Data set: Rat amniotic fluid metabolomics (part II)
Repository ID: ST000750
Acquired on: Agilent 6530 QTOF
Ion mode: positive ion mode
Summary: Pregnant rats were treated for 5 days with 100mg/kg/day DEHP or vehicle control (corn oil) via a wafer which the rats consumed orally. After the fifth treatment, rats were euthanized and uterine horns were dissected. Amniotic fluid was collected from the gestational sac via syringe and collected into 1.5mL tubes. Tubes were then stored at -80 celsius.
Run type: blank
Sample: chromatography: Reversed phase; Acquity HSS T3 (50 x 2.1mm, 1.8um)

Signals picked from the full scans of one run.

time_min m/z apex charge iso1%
23.60 367.235 9.8e3 2 50
23.60 703.501 9.7e3 2 88
23.60 475.994 7.9e3 3 88
23.60 359.247 6.3e3 2 40
23.60 713.501 4.3e3 1 63
23.60 716.171 3.9e3 3 139
23.61 777.475 6.2e3 - -
23.61 759.996 5.1e3 - -
23.62 399.226 1.5e4 2 45
23.62 765.512 6.3e3 - -
23.62 771.513 5.3e3 - -
23.62 752.518 4.6e3 1 68
23.62 779.503 3.7e3 - -
23.63 774.513 6.2e3 - -
23.63 755.490 4.2e3 - -
23.64 366.372 5.5e3 - -
23.64 453.334 1.3e4 1 31
23.64 864.570 7.4e3 - -
23.64 750.507 6.7e3 - -
23.64 127.958 6.7e3 - -
23.64 891.692 4.7e3 - -
23.65 874.592 2.1e4 1 49
23.65 917.716 9.7e3 1 56
23.65 679.501 9.7e3 1 42
23.65 599.464 8.7e3 - -
23.65 881.756 8.2e3 1 56
23.65 655.488 6.1e3 1 49
23.65 844.567 4.4e3 - -
23.65 631.474 4.4e3 1 42
23.65 866.586 4.4e3 1 58
23.65 323.710 3.6e3 - -
23.66 432.774 2.0e4 2 55
23.66 700.491 1.7e4 - -
23.66 433.779 1.5e4 2 50
23.66 827.596 1.2e4 - -
23.66 678.507 1.1e4 - -
23.66 601.480 8.8e3 1 41
23.66 358.733 8.6e3 - -
23.66 445.781 7.4e3 2 46
23.66 822.560 6.5e3 1 59
23.66 630.449 6.4e3 - -
23.66 608.466 4.4e3 - -
23.66 853.713 3.9e3 1 55
23.67 708.020 4.8e3 - -
23.67 708.535 4.1e3 - -
23.68 707.527 5.6e3 - -
23.68 792.534 4.0e3 2 54
23.68 775.513 3.9e3 - -
23.69 783.047 6.1e3 2 122
23.69 380.243 2.2e4 2 45
23.69 785.514 2.2e4 1 47
23.69 729.518 1.2e4 2 79
23.69 801.062 9.9e3 2 106
23.69 755.023 9.1e3 1 23
23.69 450.789 8.2e3 2 59
23.69 493.338 5.3e3 3 80
23.69 803.498 5.2e3 - -
23.69 362.267 4.1e3 2 53
23.70 862.623 1.0e4 1 54
23.70 372.253 7.1e3 - -
23.70 378.244 6.6e3 2 37
23.70 480.691 3.7e3 3 115
23.71 786.015 4.6e3 - -
23.72 884.606 1.4e4 1 51
23.72 412.235 9.0e3 2 49
23.72 784.553 5.3e3 - -
23.72 649.485 4.5e3 2 73
23.72 773.024 3.6e3 - -
23.73 791.529 6.5e3 - -
23.73 757.030 4.9e3 2 116
23.73 739.519 4.0e3 - -
23.73 422.237 3.8e3 - -
23.74 796.542 2.7e4 1 46
23.74 774.561 1.6e4 1 58
23.74 406.758 1.3e4 2 49
23.74 631.489 7.4e3 1 42
23.74 743.563 6.4e3 1 45
23.74 599.442 4.6e3 - -
23.74 144.976 4.4e3 - -
23.74 864.568 4.1e3 1 50
23.74 853.562 3.8e3 - -
23.75 806.553 1.5e4 1 47
23.75 738.547 6.2e3 - -
23.75 597.425 4.5e3 1 52
23.75 349.706 4.0e3 - -
23.76 726.511 1.7e4 - -
23.76 699.541 1.6e4 1 47
23.76 872.576 1.3e4 1 52
23.76 704.531 1.2e4 1 50
23.76 371.743 9.8e3 - -
23.76 852.576 8.0e3 - -
23.77 677.559 1.4e4 1 38
23.77 358.257 1.2e4 2 46
23.77 127.956 6.8e3 - -
23.77 127.981 4.4e3 - -
23.77 441.763 3.6e3 - -
23.78 344.696 4.4e3 2 45
23.79 714.535 1.1e4 2 61
23.79 791.509 4.6e3 1 61
23.79 777.036 4.2e3 1 62
23.79 708.531 2.6e4 2 83
23.79 800.522 2.2e4 1 52
23.79 778.534 1.6e4 1 75
23.79 393.756 1.5e4 2 48
23.79 773.515 1.4e4 1 50
23.79 406.234 1.1e4 - -
23.79 373.244 1.0e4 2 49
23.79 408.748 1.0e4 2 49
23.79 379.259 8.9e3 - -
23.79 394.756 7.7e3 2 56
23.79 743.025 4.8e3 - -
23.79 784.505 4.8e3 - -
23.79 366.254 4.5e3 2 37
23.79 753.020 4.1e3 1 57
23.79 365.756 4.0e3 - -
23.79 763.503 3.9e3 - -
23.80 719.566 1.1e4 1 49
23.80 741.546 9.1e3 - -
23.80 742.539 7.6e3 1 49
23.80 374.242 5.6e3 2 46
23.80 717.522 4.6e3 2 70
23.80 485.344 3.9e3 - -
23.80 724.031 3.7e3 - -
23.81 393.758 1.4e4 2 52
23.81 788.522 5.3e3 - -
23.82 749.556 2.8e4 1 54
23.82 915.739 1.5e4 1 67
23.82 263.682 9.6e3 2 32
23.82 587.441 7.9e3 2 77
23.82 243.169 7.4e3 2 31
23.82 766.533 7.2e3 1 54
23.82 728.036 6.0e3 - -
23.82 531.342 5.2e3 1 41
23.83 657.506 2.2e4 1 44
23.83 383.265 2.1e4 2 51
23.83 189.638 1.3e4 2 22
23.83 581.454 1.2e4 1 43
23.83 729.575 5.3e3 - -
23.83 772.541 3.9e3 - -
23.84 794.528 5.7e3 - -
23.84 425.340 4.7e3 - -
23.84 392.252 3.9e3 2 76
23.84 804.550 2.8e4 1 48
23.85 553.391 8.9e3 1 37
23.85 844.513 3.8e3 1 66
23.85 838.503 3.6e3 - -
23.86 453.335 6.6e3 1 33
23.86 532.466 4.2e3 - -
23.87 369.763 6.2e3 - -
23.87 393.740 5.8e3 2 59
23.87 764.521 5.1e3 2 54
23.87 127.980 4.4e3 - -
23.87 822.530 4.1e3 - -
23.87 762.010 3.6e3 2 85
23.88 700.570 5.9e3 - -
23.88 783.521 4.7e3 - -
23.88 784.008 4.4e3 1 48
23.88 761.519 4.3e3 1 70
23.88 775.019 4.3e3 2 74
23.88 784.525 4.3e3 2 49
23.88 563.234 3.8e3 1 33
23.89 450.299 1.6e4 1 26
23.89 750.011 1.1e4 1 29
23.89 814.498 9.4e3 1 52
23.89 337.168 8.4e3 1 24
23.89 750.539 8.4e3 1 41
23.89 127.957 6.2e3 - -
23.89 436.727 3.8e3 2 53
23.89 394.741 3.8e3 - -
23.89 820.515 9.9e3 1 51
23.89 449.725 4.7e3 - -
23.89 787.025 3.7e3 - -
23.89 319.197 3.6e3 - -
23.90 421.755 1.4e4 2 54
23.90 810.494 6.7e3 - -
23.90 185.108 4.2e3 - -
23.92 377.265 1.6e4 2 49
23.92 715.575 1.5e4 1 49
23.92 917.722 1.2e4 1 67
23.92 681.506 4.8e3 - -
23.92 881.754 4.7e3 1 73
23.93 737.555 1.9e4 1 45
23.93 728.564 4.5e3 - -
23.94 830.550 1.1e4 1 49
23.94 808.563 7.0e3 - -
23.94 176.953 4.6e3 - -
23.94 182.971 3.9e3 - -
23.94 860.496 5.3e3 1 50
23.94 507.400 5.1e3 1 36
23.95 870.522 6.2e3 1 51
23.95 864.509 5.4e3 - -
23.95 361.168 4.0e3 - -
23.95 740.525 3.8e3 - -
23.95 418.746 3.7e3 2 73
23.96 876.558 8.0e3 1 53
23.96 854.564 6.9e3 1 70
23.96 799.531 6.0e3 2 69
23.96 790.532 5.6e3 2 69
23.96 846.522 4.5e3 1 58
23.96 795.522 3.7e3 2 51
